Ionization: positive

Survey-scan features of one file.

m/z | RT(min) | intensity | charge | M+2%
524.897 | 0.70 | 1.6e2 | - | -
640.875 | 0.71 | 8.4e2 | - | -
223.984 | 0.71 | 6.9e2 | - | -
638.874 | 0.71 | 6.7e2 | - | -
182.958 | 0.71 | 6.3e2 | - | -
641.875 | 0.71 | 5.9e2 | - | -
642.871 | 0.71 | 4.7e2 | - | -
200.970 | 0.71 | 4.6e2 | - | -
112.004 | 0.71 | 4.0e2 | 1 | -
382.923 | 0.71 | 3.7e2 | - | -
670.830 | 0.71 | 3.1e2 | - | -
413.878 | 0.71 | 3.0e2 | - | -
225.985 | 0.71 | 2.9e2 | 1 | 11
224.989 | 0.71 | 2.7e2 | - | -
383.924 | 0.71 | 2.5e2 | - | -
643.864 | 0.71 | 2.5e2 | 1 | -
268.945 | 0.71 | 2.3e2 | - | -
114.987 | 0.71 | 2.2e2 | - | -
526.897 | 0.71 | 1.8e2 | - | -
128.019 | 0.71 | 1.5e2 | - | -
415.875 | 0.71 | 1.4e2 | - | -
525.898 | 0.71 | 1.2e2 | - | -
270.944 | 0.71 | 1.2e2 | - | -
611.880 | 0.71 | 1.2e2 | - | -
614.869 | 0.71 | 1.1e2 | - | -
755.845 | 0.71 | 1.1e2 | - | -
411.921 | 0.71 | 9.5e1 | - | -
870.822 | 0.71 | 8.5e1 | - | -
869.822 | 0.71 | 8.4e1 | - | -
639.878 | 0.72 | 6.4e2 | - | -
671.829 | 0.72 | 3.9e2 | 1 | 43
111.008 | 0.72 | 3.7e2 | - | -
669.830 | 0.72 | 3.7e2 | - | -
184.959 | 0.72 | 2.6e2 | 1 | -
384.923 | 0.72 | 2.6e2 | - | -
183.962 | 0.72 | 2.2e2 | - | -
202.972 | 0.72 | 1.9e2 | - | -
410.920 | 0.72 | 1.7e2 | - | -
414.881 | 0.72 | 1.6e2 | - | -
612.882 | 0.72 | 1.5e2 | - | -
151.035 | 0.72 | 1.4e2 | - | -
613.869 | 0.72 | 1.3e2 | - | -
610.882 | 0.72 | 1.2e2 | - | -
527.880 | 0.72 | 1.2e2 | - | -
412.916 | 0.72 | 1.2e2 | - | -
450.897 | 0.72 | 1.2e2 | - | -
112.968 | 0.72 | 1.0e2 | - | -
557.855 | 0.72 | 1.0e2 | - | -
700.790 | 0.72 | 9.9e1 | - | -
214.914 | 0.72 | 9.6e1 | - | -
452.896 | 0.72 | 9.6e1 | - | -
584.884 | 0.72 | 9.3e1 | - | -
754.853 | 0.72 | 9.3e1 | - | -
498.901 | 0.72 | 9.2e1 | - | -
555.856 | 0.72 | 8.9e1 | - | -
582.890 | 0.72 | 8.1e1 | - | -
213.914 | 0.73 | 2.9e2 | - | -
254.940 | 0.73 | 2.7e2 | - | -
140.961 | 0.73 | 2.3e2 | - | -
201.973 | 0.73 | 1.5e2 | - | -
269.948 | 0.73 | 1.2e2 | - | -
296.943 | 0.73 | 9.2e1 | - | -
444.823 | 0.73 | 9.0e1 | - | -
441.871 | 0.73 | 8.4e1 | - | -
386.917 | 0.73 | 8.3e1 | - | -
109.997 | 0.74 | 8.2e2 | - | -
385.912 | 0.74 | 1.3e2 | - | -
299.896 | 0.74 | 1.1e2 | - | -
496.899 | 0.74 | 8.6e1 | - | -
236.903 | 0.76 | 3.3e2 | - | -
274.871 | 0.78 | 4.1e2 | - | -
190.912 | 0.78 | 1.5e2 | - | -
528.749 | 0.78 | 1.1e2 | - | -
802.566 | 0.79 | 1.0e2 | - | -
290.842 | 0.79 | 2.9e3 | - | -
206.880 | 0.79 | 1.6e3 | - | -
122.922 | 0.79 | 1.1e3 | - | -
292.843 | 0.79 | 9.7e2 | - | -
208.883 | 0.79 | 5.0e2 | - | -
542.725 | 0.79 | 3.6e2 | - | -
458.764 | 0.79 | 3.1e2 | - | -
544.723 | 0.79 | 2.0e2 | - | -
442.792 | 0.79 | 1.9e2 | - | -
291.850 | 0.79 | 1.4e2 | - | -
706.590 | 0.79 | 1.3e2 | - | -
294.844 | 0.79 | 1.2e2 | - | -
622.630 | 0.79 | 1.2e2 | - | -
538.668 | 0.79 | 1.0e2 | - | -
852.564 | 0.79 | 9.0e1 | - | -
208.970 | 0.81 | 1.8e3 | - | -
112.895 | 0.81 | 6.8e2 | - | -
222.987 | 0.82 | 5.0e2 | - | -
222.028 | 0.83 | 1.7e2 | - | -
185.031 | 0.84 | 6.8e2 | - | -
171.016 | 0.84 | 3.4e2 | - | -
184.072 | 0.84 | 1.3e2 | - | -
105.109 | 0.84 | 9.5e1 | - | -
130.045 | 0.85 | 5.0e2 | - | -
102.054 | 0.85 | 1.5e2 | - | -
104.070 | 0.86 | 1.7e2 | - | -
147.074 | 0.87 | 4.4e2 | - | -
148.058 | 0.87 | 4.3e2 | - | -
219.025 | 0.88 | 9.9e1 | - | -
455.109 | 0.89 | 1.0e3 | 1 | 20
197.006 | 0.89 | 1.2e2 | - | -
174.890 | 0.89 | 1.1e2 | - | -
295.061 | 0.90 | 1.5e2 | - | -
203.150 | 0.90 | 1.1e2 | - | -
263.013 | 0.91 | 5.1e2 | - | -
138.054 | 0.91 | 1.6e2 | - | -
247.040 | 0.91 | 1.5e2 | - | -
427.089 | 0.91 | 1.1e2 | - | -
116.067 | 0.92 | 4.3e2 | - | -
489.189 | 0.92 | 3.4e2 | - | -
161.090 | 0.92 | 1.9e2 | - | -
543.124 | 0.93 | 1.1e3 | 1 | 15
276.115 | 0.93 | 6.5e2 | - | -
325.110 | 0.93 | 4.7e2 | - | -
335.059 | 0.93 | 3.2e2 | - | -
127.038 | 0.93 | 1.7e2 | - | -
145.049 | 0.93 | 1.4e2 | - | -
123.054 | 0.93 | 1.3e2 | - | -
527.153 | 0.93 | 1.1e2 | - | -
163.059 | 0.93 | 1.0e2 | - | -
152.057 | 0.93 | 9.5e1 | - | -
679.202 | 0.93 | 9.0e1 | - | -
1065.306 | 0.94 | 3.0e2 | - | -
1407.415 | 0.94 | 1.8e2 | 1 | -
475.174 | 0.94 | 1.6e2 | - | -
476.163 | 0.94 | 1.4e2 | - | -
514.124 | 0.94 | 1.4e2 | 1 | -
1749.529 | 0.94 | 9.8e1 | - | -
484.112 | 0.94 | 9.6e1 | - | -
1578.977 | 0.94 | 9.2e1 | - | -
696.215 | 0.94 | 8.6e1 | - | -
1750.032 | 0.94 | 8.3e1 | - | -
337.086 | 0.94 | 8.1e1 | - | -
381.059 | 0.95 | 4.0e3 | - | -
382.071 | 0.95 | 1.4e3 | - | -
383.073 | 0.95 | 9.9e2 | 1 | -
365.099 | 0.95 | 9.2e2 | 1 | -
723.192 | 0.95 | 7.5e2 | 1 | 17
707.209 | 0.95 | 2.3e2 | 1 | -
643.165 | 0.95 | 1.6e2 | - | -
133.059 | 0.95 | 1.5e2 | - | -
673.170 | 0.95 | 1.1e2 | - | -
738.142 | 0.95 | 8.2e1 | 1 | -
460.197 | 0.96 | 3.5e2 | 1 | -
797.131 | 0.96 | 1.8e2 | - | -
799.119 | 0.96 | 1.0e2 | - | -
1139.223 | 0.96 | 1.0e2 | - | -
118.084 | 0.96 | 2.9e2 | - | -
859.108 | 0.96 | 1.2e2 | 1 | 31
455.008 | 0.96 | 8.2e1 | - | -
277.030 | 0.97 | 1.8e2 | - | -
517.000 | 0.97 | 1.6e2 | - | -
623.057 | 0.98 | 2.3e2 | 1 | 24
585.101 | 0.98 | 1.2e2 | - | -
227.016 | 0.98 | 1.0e2 | - | -
242.985 | 0.99 | 7.7e2 | - | -
280.944 | 0.99 | 2.0e2 | - | -
244.990 | 0.99 | 1.0e2 | - | -
276.117 | 1.23 | 1.1e2 | - | -
514.124 | 1.30 | 9.4e1 | - | -
152.055 | 1.31 | 1.2e2 | 1 | -
348.065 | 1.33 | 3.5e2 | - | -
118.085 | 1.33 | 2.3e2 | 1 | -
484.110 | 1.33 | 1.7e2 | - | -
277.029 | 1.33 | 1.3e2 | - | -
146.092 | 1.33 | 8.4e1 | - | -
161.091 | 1.34 | 1.2e2 | - | -
124.038 | 1.34 | 8.9e1 | - | -
150.057 | 1.44 | 1.9e2 | - | -
133.031 | 1.44 | 1.2e2 | - | -
449.969 | 1.49 | 1.1e2 | - | -
242.987 | 1.50 | 4.1e2 | 1 | 14
169.011 | 1.50 | 3.0e2 | 1 | -
227.014 | 1.50 | 2.8e2 | - | -
113.024 | 1.50 | 1.4e2 | - | -
143.033 | 1.50 | 9.9e1 | - | -
125.023 | 1.50 | 9.4e1 | - | -
141.017 | 1.50 | 8.7e1 | - | -
450.978 | 1.51 | 8.3e1 | - | -
393.979 | 1.52 | 2.6e2 | 1 | -
129.016 | 1.52 | 2.3e2 | - | -
438.977 | 1.52 | 1.7e2 | - | -
215.015 | 1.52 | 1.5e2 | 1 | -
139.001 | 1.53 | 2.3e2 | 1 | -
215.017 | 1.53 | 1.4e2 | - | -
155.033 | 1.53 | 1.0e2 | - | -
230.990 | 1.54 | 8.9e1 | - | -
337.085 | 1.55 | 4.0e2 | 2 | -
673.174 | 1.55 | 2.0e2 | 1 | 15
275.014 | 1.55 | 1.1e2 | - | -
338.087 | 1.55 | 1.1e2 | - | -
643.162 | 1.82 | 6.0e2 | 1 | 17
322.078 | 1.83 | 5.8e2 | 2 | -
330.057 | 1.83 | 1.6e2 | - | -
514.119 | 1.83 | 1.5e2 | - | -
130.049 | 1.83 | 1.3e2 | - | -
